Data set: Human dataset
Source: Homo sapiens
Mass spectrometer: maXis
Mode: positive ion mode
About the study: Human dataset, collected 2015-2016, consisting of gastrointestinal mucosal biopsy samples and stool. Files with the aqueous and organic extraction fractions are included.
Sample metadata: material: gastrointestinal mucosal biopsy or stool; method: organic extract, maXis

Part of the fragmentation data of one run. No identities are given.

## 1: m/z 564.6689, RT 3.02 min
MAJOR, over 10%: 102.0665 / 124.0794 / 133.0852 / 144.0768 / 146.0930 / 155.0991 / 166.0889 / 177.1107 / 221.1377 | MINOR, up to 10%: 113.0588 / 120.0771 / 131.0715 / 134.0867 / 138.0320 / 152.0576 / 168.1083 / 175.0939 / 178.1144 / 188.1019 / 196.0842 / 218.0977 / 265.1635

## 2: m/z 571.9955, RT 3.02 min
MAJOR, over 10%: 102.0670 / 124.0794 / 133.0854 / 134.0885 / 144.0758 / 146.0926 / 166.0890 / 177.1106 / 221.1340 / 240.1084 / 305.1578 / 393.2073 / 435.2190 / 525.2819 / 569.3042 / 569.9692 / 570.3091 | MINOR, up to 10%: 131.0711 / 168.1046 / 184.0764 / 232.1213 / 331.1705

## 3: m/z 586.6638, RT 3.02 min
MAJOR, over 10%: 102.0655 / 124.0798 / 133.0848 / 134.0904 / 144.0766 / 146.0929 / 166.0879 / 175.0960 / 177.1112 / 178.1138 / 188.1019 / 221.1367 / 437.2346 / 481.2668 / 569.3092 / 584.9857 | MINOR, up to 10%: 131.0689 / 155.0967 / 210.1123 / 319.1143 / 391.1878 / 393.2061

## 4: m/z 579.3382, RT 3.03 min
MAJOR, over 10%: 102.0671 / 124.0793 / 133.0849 / 134.0895 / 144.0760 / 146.0926 / 155.0979 / 166.0901 / 175.0877 / 177.1114 / 188.1003 / 221.1364 | MINOR, up to 10%: 113.0580 / 117.0887 / 131.0711 / 135.1306 / 179.1271 / 219.1139 / 265.1695 / 419.2293 / 437.2527 / 481.2640

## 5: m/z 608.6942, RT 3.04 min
MAJOR, over 10%: 102.0662 / 111.0711 / 117.0884 / 124.0778 / 133.0847 / 144.0755 / 146.0928 / 177.1109 / 221.1372 | MINOR, up to 10%: 113.0583 / 135.0962 / 137.0630 / 152.0559 / 155.0974 / 166.0898 / 175.0936 / 178.1123 / 188.1011 / 239.1452 / 319.1130 / 393.2094 / 569.3073

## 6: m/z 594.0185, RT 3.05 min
MAJOR, over 10%: 102.0657 / 115.0787 / 117.0887 / 124.0784 / 133.0830 / 144.0772 / 146.0927 / 155.0988 / 157.0476 / 166.0912 / 175.0956 / 177.1118 / 181.0551 / 184.0730 / 188.1021 / 229.0689 / 313.1969 / 319.1141 | MINOR, up to 10%: 210.1214 / 287.0743 / 471.7419 / 535.7889

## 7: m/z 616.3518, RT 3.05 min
MAJOR, over 10%: 102.0657 / 111.0708 / 124.0784 / 133.0845 / 144.0756 / 146.0903 / 147.0318 / 166.0890 / 177.1122 / 188.0968 / 193.0811 / 221.1392 / 254.1362 / 319.1107 / 320.1089 / 349.1793 / 419.2180 / 437.2309 / 525.2790 / 539.9992 / 614.0023 / 614.3356

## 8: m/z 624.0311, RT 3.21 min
MAJOR, over 10%: 540.0043 / 622.0281 | MINOR, up to 10%: 393.9689 / 455.9854 / 475.9914 / 477.9874 / 558.0150 / 624.0314

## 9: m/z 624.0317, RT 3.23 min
MAJOR, over 10%: 540.0040 / 622.0284 | MINOR, up to 10%: 393.9693 / 413.9745 / 415.9698 / 455.9864 / 475.9921 / 477.9879 / 558.0154

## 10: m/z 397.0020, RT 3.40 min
MAJOR, over 10%: 169.0620 / 204.0306 / 205.0367 / 206.0278 / 207.0322 / 220.0255 / 222.0231 / 267.9919 | MINOR, up to 10%: 99.0435 / 113.9595 / 115.9602 / 116.9617 / 119.0838 / 129.0135 / 170.0664 / 195.0340 / 221.0661 / 235.1292 / 277.0508 / 356.0029 / 393.9606 / 397.0060

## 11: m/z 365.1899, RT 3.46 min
MAJOR, over 10%: 104.1320 / 105.0686 / 107.0844 / 123.0776 / 133.0638 / 134.0663 / 141.0211 / 157.0174 / 185.0431 / 189.0237 / 190.0226 / 194.0913 / 195.0355 / 203.0491 / 207.0326 / 281.1065 / 299.1217 / 319.0418 / 365.1876 | MINOR, up to 10%: 131.0831 / 149.1003 / 361.1293

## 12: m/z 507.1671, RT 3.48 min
MAJOR, over 10%: 105.0683 / 133.0633 / 134.0676 / 189.0210 / 207.0323 / 208.0350 / 225.0424 / 243.0530 / 282.0700 / 283.0703 / 339.0859 / 357.0999 / 375.1092 / 376.1104 | MINOR, up to 10%: 155.1062 / 226.0443 / 244.0564 / 261.0623 / 284.0867 / 300.0827 / 340.0973 / 354.0608

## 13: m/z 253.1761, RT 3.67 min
MAJOR, over 10%: 103.0557 / 140.9149 / 143.9873 / 152.0517 / 155.1211 / 157.0183 / 171.0141 / 192.9079 / 213.0569 / 229.1149 / 253.1750 | MINOR, up to 10%: 98.9743 / 115.9622 / 132.0841 / 134.0630 / 152.9416 / 154.0806 / 157.1977 / 165.0160 / 183.0700 / 206.9789 / 230.0486

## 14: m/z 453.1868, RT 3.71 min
MAJOR, over 10%: 191.0159 / 209.0799 / 225.0871 / 237.1790 / 302.0892 / 303.1143 / 453.1865 | MINOR, up to 10%: 123.0777 / 125.0260 / 138.0883 / 172.0710 / 183.0378 / 197.0491 / 209.1179 / 223.0657 / 239.1300 / 251.1169 / 273.0161 / 329.2159 / 331.1772 / 331.9481 / 397.1058

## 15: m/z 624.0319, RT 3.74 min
MAJOR, over 10%: 540.0037 / 622.0283 | MINOR, up to 10%: 393.9689 / 413.9752 / 455.9854 / 475.9913 / 477.9878 / 558.0146 / 624.0305

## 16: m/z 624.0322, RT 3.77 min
MAJOR, over 10%: 540.0046 / 622.0283 | MINOR, up to 10%: 393.9695 / 415.9706 / 455.9862 / 475.9902 / 477.9879 / 558.0140 / 624.0318

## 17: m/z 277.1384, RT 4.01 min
MAJOR, over 10%: 105.0661 / 249.1112 / 277.1361 | MINOR, up to 10%: 109.0685 / 121.0757 / 130.0529 / 138.0658 / 145.1042 / 149.0213 / 161.9948 / 165.0782 / 167.9123 / 170.9578 / 181.0512 / 192.0704 / 205.0938 / 210.0510 / 218.1097 / 220.0662 / 233.1257 / 267.1237 / 271.8191

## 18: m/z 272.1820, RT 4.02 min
MAJOR, over 10%: 109.0990 / 111.0784 / 125.0942 / 135.0777 / 137.0932 / 139.0737 / 149.1301 / 150.1353 / 151.1457 / 167.1397 / 175.1416 / 177.1274 / 191.1401 / 195.1346 / 196.1380 | MINOR, up to 10%: 107.0844 / 121.0992 / 151.1100 / 153.0900 / 199.0917 / 237.1429 / 255.1560

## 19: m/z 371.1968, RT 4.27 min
MAJOR, over 10%: 154.9405 / 204.9358 / 215.0823 / 236.1240 / 247.9291 / 253.1354 / 255.1104 / 271.1448 / 272.1502 / 353.1844 / 371.1970 | MINOR, up to 10%: 146.0025 / 159.0192 / 235.1305 / 271.9301 / 274.9298 / 291.1348 / 313.9404 / 331.0179 / 332.0277 / 332.9374 / 355.9730

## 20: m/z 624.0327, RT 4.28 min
MAJOR, over 10%: 540.0041 / 622.0286 | MINOR, up to 10%: 331.9538 / 393.9701 / 455.9853 / 475.9930 / 477.9886 / 558.0161 / 624.0302

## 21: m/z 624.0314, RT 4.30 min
MAJOR, over 10%: 540.0051 / 622.0287 | MINOR, up to 10%: 331.9528 / 393.9694 / 413.9746 / 415.9706 / 455.9859 / 475.9932 / 477.9872 / 558.0149 / 624.0310

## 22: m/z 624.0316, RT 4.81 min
MAJOR, over 10%: 540.0046 / 622.0284 | MINOR, up to 10%: 393.9699 / 413.9751 / 415.9706 / 455.9856 / 475.9917 / 477.9874 / 558.0148 / 624.0308

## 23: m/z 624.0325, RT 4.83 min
MAJOR, over 10%: 540.0041 / 622.0287 | MINOR, up to 10%: 393.9703 / 413.9760 / 455.9863 / 475.9930 / 477.9880 / 558.0149 / 624.0308

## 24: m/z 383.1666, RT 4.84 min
MAJOR, over 10%: 137.0517 / 175.0148 / 197.0183 / 227.0497 / 231.0759 / 245.0463 / 275.0662 / 331.1277 / 332.1291 | MINOR, up to 10%: 109.1028 / 163.1141 / 175.0826 / 188.1449 / 198.9790 / 219.0464 / 227.0915 / 228.8983 / 243.9584 / 269.8525 / 269.9472 / 285.1791 / 343.1998

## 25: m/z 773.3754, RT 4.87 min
MAJOR, over 10%: 331.1298 / 332.1333 / 387.1924 / 388.1951 | MINOR, up to 10%: 175.0145 / 231.0768 / 275.0673 / 333.1341

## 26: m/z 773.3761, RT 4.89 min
MAJOR, over 10%: 175.0144 / 331.1298 / 332.1326 / 387.1917 / 388.1945 | MINOR, up to 10%: 231.0760 / 275.0673 / 333.1345 / 389.1950

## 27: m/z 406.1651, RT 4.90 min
MAJOR, over 10%: 175.0151 / 176.0186 / 231.0780 / 275.0674 / 331.1290 / 332.1337 / 333.1346 / 387.1932 | MINOR, up to 10%: 123.0424 / 149.1053 / 193.0250 / 199.0381 / 227.0438 / 228.0485 / 232.0841 / 263.1204 / 276.0690 / 287.0283 / 325.0887 / 332.2186 / 388.1966 / 389.1983

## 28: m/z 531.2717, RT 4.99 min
MAJOR, over 10%: 119.0849 / 133.0640 / 263.1263 | MINOR, up to 10%: 91.0528 / 107.0848 / 111.0437 / 118.0853 / 120.0880 / 129.0537 / 135.0793

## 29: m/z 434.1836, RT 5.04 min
MAJOR, over 10%: 103.0537 / 107.0839 / 109.0219 / 119.0841 / 120.0866 / 129.0547 / 135.0795 / 136.0811 / 138.0230 / 144.0230 / 147.0626 / 153.0288 / 162.9134 / 165.0875 / 166.0346 / 172.0657 / 236.1576 / 262.1402 / 262.7263 / 266.7951 / 303.1195 | MINOR, up to 10%: 272.0939

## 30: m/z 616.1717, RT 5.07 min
MAJOR, over 10%: 540.0021 / 557.1603 / 558.1675 / 581.0012 / 616.1720 | MINOR, up to 10%: 170.1546 / 213.0715 / 225.0354 / 244.1324 / 261.1115 / 264.1621 / 264.2105 / 299.1837 / 309.1362 / 322.9523 / 338.6708 / 341.2422 / 344.9882 / 406.9699 / 500.8018 / 573.5223 / 614.1896

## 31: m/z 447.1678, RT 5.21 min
MAJOR, over 10%: 105.0713 / 116.9977 / 123.0755 / 133.0614 / 161.0366 / 179.0212 / 212.0687 / 259.0129 / 335.0447 / 338.9964 / 391.1058 / 392.1116 / 444.3457 / 447.1660 | MINOR, up to 10%: 149.1344 / 168.0040 / 199.9279 / 227.0513 / 248.9042 / 251.0885 / 301.1847 / 304.0651

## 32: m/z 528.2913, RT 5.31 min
MAJOR, over 10%: 95.0838 / 109.0996 / 116.0437 / 119.0829 / 129.0542 / 143.0712 / 155.1076 / 157.0851 / 168.1734 / 171.0985 / 173.0193 / 180.1379 / 185.1185 / 198.1506 / 200.1394 / 201.1485 / 211.1290 / 229.1427 / 257.1747 / 266.1480 / 309.1092 / 352.1505

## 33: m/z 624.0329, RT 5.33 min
MAJOR, over 10%: 540.0047 / 622.0287 | MINOR, up to 10%: 331.9521 / 393.9692 / 413.9756 / 415.9717 / 455.9869 / 475.9915 / 477.9879 / 558.0150 / 624.0313

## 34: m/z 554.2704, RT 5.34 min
MAJOR, over 10%: 109.1001 / 142.0231 / 157.0491 / 171.0636 / 184.0717 / 185.0804 / 213.1130 / 257.1373 / 380.1473 | MINOR, up to 10%: 133.0636 / 140.0973 / 144.0408 / 166.1602 / 170.1546 / 199.1004 / 215.1306 / 226.0472 / 228.1354 / 229.1500 / 237.0372 / 267.1606 / 336.1600

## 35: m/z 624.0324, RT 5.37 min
MAJOR, over 10%: 540.0045 / 622.0287 | MINOR, up to 10%: 393.9682 / 455.9859 / 475.9917 / 477.9880 / 558.0141

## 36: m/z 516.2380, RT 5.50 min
MAJOR, over 10%: 125.0015 / 172.1257 / 184.0727 / 249.1866 / 317.0640 / 339.8644 / 369.1859 / 473.1921 | MINOR, up to 10%: 152.0027 / 175.9121 / 186.0023 / 240.1393 / 255.0634 / 280.8656 / 319.1960 / 330.8987 / 345.0805 / 347.1918 / 358.9383 / 412.1460 / 426.0966 / 484.3384

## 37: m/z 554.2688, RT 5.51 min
MAJOR, over 10%: 109.0987 / 124.0154 / 142.0273 / 144.0406 / 157.0483 / 168.1356 / 171.0640 / 180.0401 / 185.0807 / 199.0923 / 213.1098 / 228.1300 / 257.1367 / 258.1401 / 285.0621 / 380.1453 / 473.1953 | MINOR, up to 10%: 137.0943 / 155.1065 / 170.1512 / 273.1334 / 381.1501

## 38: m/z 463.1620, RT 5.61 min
MAJOR, over 10%: 113.0029 / 141.0681 / 147.1154 / 165.0269 / 175.0379 / 275.0048 / 309.2970 / 351.0381 / 352.0376 / 407.0981 / 408.1043 / 409.0957 | MINOR, up to 10%: 46.9672 / 184.0801 / 185.1388 / 192.9604 / 203.1335 / 234.1580 / 245.0090 / 290.1013 / 436.9062 / 461.2437

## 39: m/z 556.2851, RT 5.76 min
MAJOR, over 10%: 109.1002 / 155.1064 / 157.0486 / 180.1367 / 185.0817 / 257.1377 / 258.1415 / 336.1540 / 380.1444 | MINOR, up to 10%: 142.0257 / 144.0406 / 158.0525 / 168.1742 / 171.0652 / 199.0949 / 213.1091 / 227.1281 / 228.1349 / 238.1800 / 266.1496 / 273.1310 / 381.1465

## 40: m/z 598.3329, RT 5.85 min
MAJOR, over 10%: 184.0721 / 185.0783 / 222.0862 / 267.0874 / 268.0937 / 282.1034 / 327.0996 / 339.2835 / 340.1155 | MINOR, up to 10%: 70.0648 / 131.0353 / 155.0147 / 166.0617 / 206.1019 / 284.0940 / 315.0108 / 361.1068 / 366.1937 / 393.1834 / 394.2115 / 436.0009 / 490.3235

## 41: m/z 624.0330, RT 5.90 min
MAJOR, over 10%: 540.0047 / 622.0288 | MINOR, up to 10%: 393.9690 / 413.9746 / 455.9848 / 475.9935 / 477.9879 / 558.0148 / 624.0298

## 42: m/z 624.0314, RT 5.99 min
MAJOR, over 10%: 540.0043 / 622.0283 | MINOR, up to 10%: 393.9689 / 415.9714 / 455.9857 / 475.9925 / 477.9882 / 558.0141 / 624.0320

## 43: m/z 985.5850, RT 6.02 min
MAJOR, over 10%: 306.2783 / 339.2878 / 340.2922 / 365.2665 / 366.2724 / 480.3104 / 481.3139 / 502.2881 / 506.2867 | MINOR, up to 10%: 151.1535 / 164.0060 / 203.1788 / 307.2832 / 367.2771 / 387.2905 / 389.2616 / 460.2431 / 503.2954 / 507.2890 / 518.2551 / 518.3411 / 929.3072

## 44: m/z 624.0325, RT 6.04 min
MAJOR, over 10%: 540.0044 / 622.0286 | MINOR, up to 10%: 393.9694 / 413.9756 / 455.9854 / 475.9923 / 477.9879 / 558.0148 / 624.0316

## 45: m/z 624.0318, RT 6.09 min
MAJOR, over 10%: 540.0041 / 622.0283 | MINOR, up to 10%: 393.9695 / 413.9751 / 415.9711 / 455.9851 / 475.9920 / 477.9876 / 558.0134

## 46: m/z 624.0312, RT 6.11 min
MAJOR, over 10%: 540.0038 / 622.0283 | MINOR, up to 10%: 393.9690 / 475.9914 / 477.9875 / 558.0135 / 624.0316

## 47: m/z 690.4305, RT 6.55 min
MAJOR, over 10%: 184.0719 / 185.0767 / 283.9958 / 304.0375 / 367.2824 / 368.2802 / 369.1670 / 373.2226 / 421.2368 / 421.6810 / 488.9164 / 519.7226 / 520.0049 / 521.1647 / 540.0142 / 552.2588 / 582.0396 / 622.0212 / 650.9835 / 668.9958 / 680.1556 / 690.4227

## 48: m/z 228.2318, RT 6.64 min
MAJOR, over 10%: 115.9694 / 203.8851 / 228.2298 | MINOR, up to 10%: 72.0235 / 97.9920 / 100.9318 / 102.0473 / 102.9266 / 118.9170 / 139.9868 / 141.0000 / 144.0016 / 145.9354 / 148.0854 / 161.0063 / 169.0959 / 173.1313 / 176.1179 / 184.2015 / 190.0913 / 200.0770 / 222.1938

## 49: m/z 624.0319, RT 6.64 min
MAJOR, over 10%: 540.0042 / 622.0289 | MINOR, up to 10%: 393.9695 / 413.9755 / 415.9706 / 455.9842 / 475.9930 / 477.9881 / 558.0158 / 624.0335

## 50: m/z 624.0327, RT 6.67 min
MAJOR, over 10%: 540.0045 / 622.0289 | MINOR, up to 10%: 331.9526 / 393.9698 / 413.9758 / 415.9717 / 455.9868 / 475.9927 / 477.9873 / 541.0049 / 558.0152 / 624.0330

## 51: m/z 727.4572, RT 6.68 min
MAJOR, over 10%: 727.4560 | MINOR, up to 10%: 97.0263 / 133.0907 / 140.9127 / 141.1747 / 146.9819 / 184.0717 / 185.0743 / 203.1308 / 213.1152 / 224.1031 / 265.1615 / 341.3027 / 347.0146 / 381.2295 / 422.2078 / 459.2090 / 469.1228 / 485.3366 / 512.4345 / 613.8419 / 641.3395

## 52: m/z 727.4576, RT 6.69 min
MAJOR, over 10%: 184.0719 / 727.4562 | MINOR, up to 10%: 125.0038 / 133.0798 / 142.0547 / 147.0807 / 192.1095 / 242.1303 / 261.1084 / 287.1399 / 297.2548 / 329.9916 / 349.8828 / 385.1658 / 433.8125 / 464.9259 / 495.3279 / 531.3973 / 544.7594 / 605.8015 / 641.3489 / 666.5643

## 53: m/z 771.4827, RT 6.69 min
MAJOR, over 10%: 771.4830 | MINOR, up to 10%: 129.0994 / 133.0851 / 140.1398 / 153.9253 / 175.1511 / 184.0744 / 196.0933 / 247.2024 / 271.1572 / 288.1479 / 291.2345 / 291.9597 / 292.2213 / 335.1211 / 421.1791 / 459.5583 / 509.3882 / 515.1378 / 605.5373 / 655.3626 / 701.9289

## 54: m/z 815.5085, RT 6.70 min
MAJOR, over 10%: 815.5064 | MINOR, up to 10%: 120.0817 / 152.9306 / 180.1344 / 184.0748 / 184.1044 / 221.1373 / 232.8430 / 287.0321 / 336.1334 / 343.6679 / 365.6617 / 419.1777 / 455.9731 / 457.0561 / 551.4046 / 593.6805 / 651.8155 / 699.4052 / 716.1774 / 762.4308 / 763.5234

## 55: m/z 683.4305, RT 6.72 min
MAJOR, over 10%: 683.4305 | MINOR, up to 10%: 111.1199 / 133.0615 / 165.0902 / 176.1179 / 184.0733 / 200.1023 / 220.1659 / 268.9034 / 347.1547 / 359.2511 / 362.9868 / 372.2133 / 380.7018 / 419.2333 / 547.2722 / 594.7853 / 597.3177 / 598.3222 / 609.3880 / 622.0288 / 679.9794

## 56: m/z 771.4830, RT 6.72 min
MAJOR, over 10%: 771.4822 | MINOR, up to 10%: 119.0970 / 122.0677 / 155.0049 / 167.1063 / 184.0709 / 198.0522 / 227.1216 / 247.2096 / 250.2107 / 296.0873 / 389.2155 / 455.1557 / 485.2139 / 487.3091 / 550.2896 / 577.9965 / 592.6251 / 594.1746 / 606.5405 / 751.5120 / 768.5347

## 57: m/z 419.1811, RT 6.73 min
MAJOR, over 10%: 138.0627 / 141.0968 / 155.0618 / 171.0623 / 179.9770 / 215.9538 / 234.9529 / 295.2567 / 334.1753 / 373.0114 / 416.7484 / 419.1817 | MINOR, up to 10%: 140.8914 / 158.9949 / 169.0442 / 211.9010 / 223.0302 / 293.1429 / 297.9644 / 329.2196 / 333.1699 / 371.2315

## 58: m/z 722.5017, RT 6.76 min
MAJOR, over 10%: 72.8813 / 121.0626 / 131.0651 / 133.0856 / 147.0795 / 165.0889 / 175.0934 / 177.1117 / 184.0715 / 191.1063 / 191.1424 / 235.1314 / 245.1803 / 247.2047 / 248.2126 / 253.1411 / 289.2508 / 291.2313 / 354.1305 / 622.0278 / 705.4721 / 722.5027

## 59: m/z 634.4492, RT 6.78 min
MAJOR, over 10%: 121.0648 / 133.0851 / 147.0820 / 163.1105 / 165.0891 / 177.1098 / 178.1152 / 184.0728 / 209.1144 / 247.2048 / 248.2081 / 273.2221 / 291.2321 / 292.2359 / 491.2827 / 617.4164 / 618.4196 / 634.4500 | MINOR, up to 10%: 185.0741 / 194.1247 / 246.1866 / 335.1261

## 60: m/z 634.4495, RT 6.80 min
MAJOR, over 10%: 121.0650 / 133.0862 / 134.0879 / 165.0902 / 177.1110 / 184.0723 / 221.1399 / 247.2033 / 248.2079 / 273.2239 / 291.2311 / 292.2313 / 335.1299 / 491.2916 | MINOR, up to 10%: 135.0814 / 147.0805 / 175.0993 / 191.1067 / 209.1166 / 210.1188 / 617.4210 / 634.4448

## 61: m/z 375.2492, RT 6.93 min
MAJOR, over 10%: 375.2491 | MINOR, up to 10%: 103.0497 / 124.9993 / 157.0632 / 161.0012 / 163.0308 / 164.9879 / 168.8917 / 171.0270 / 184.0728 / 209.0453 / 227.0637 / 245.0718 / 249.1073 / 250.1177 / 272.0907 / 282.2899 / 283.2625 / 298.1258 / 313.1992 / 327.1381 / 370.6922

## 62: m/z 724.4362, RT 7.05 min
MAJOR, over 10%: 184.0724 / 185.0771 / 222.0882 / 341.1164 / 354.1290 / 366.2052 / 410.1872 / 467.3678 | MINOR, up to 10%: 109.0966 / 157.0981 / 238.0798 / 239.9729 / 281.0977 / 297.0319 / 310.1743 / 355.1366 / 364.7004 / 425.2160 / 466.2182 / 467.2144 / 566.3105 / 724.4278

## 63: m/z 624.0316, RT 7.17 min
MAJOR, over 10%: 540.0050 / 622.0289 | MINOR, up to 10%: 393.9695 / 455.9857 / 475.9922 / 477.9879 / 558.0148 / 624.0334
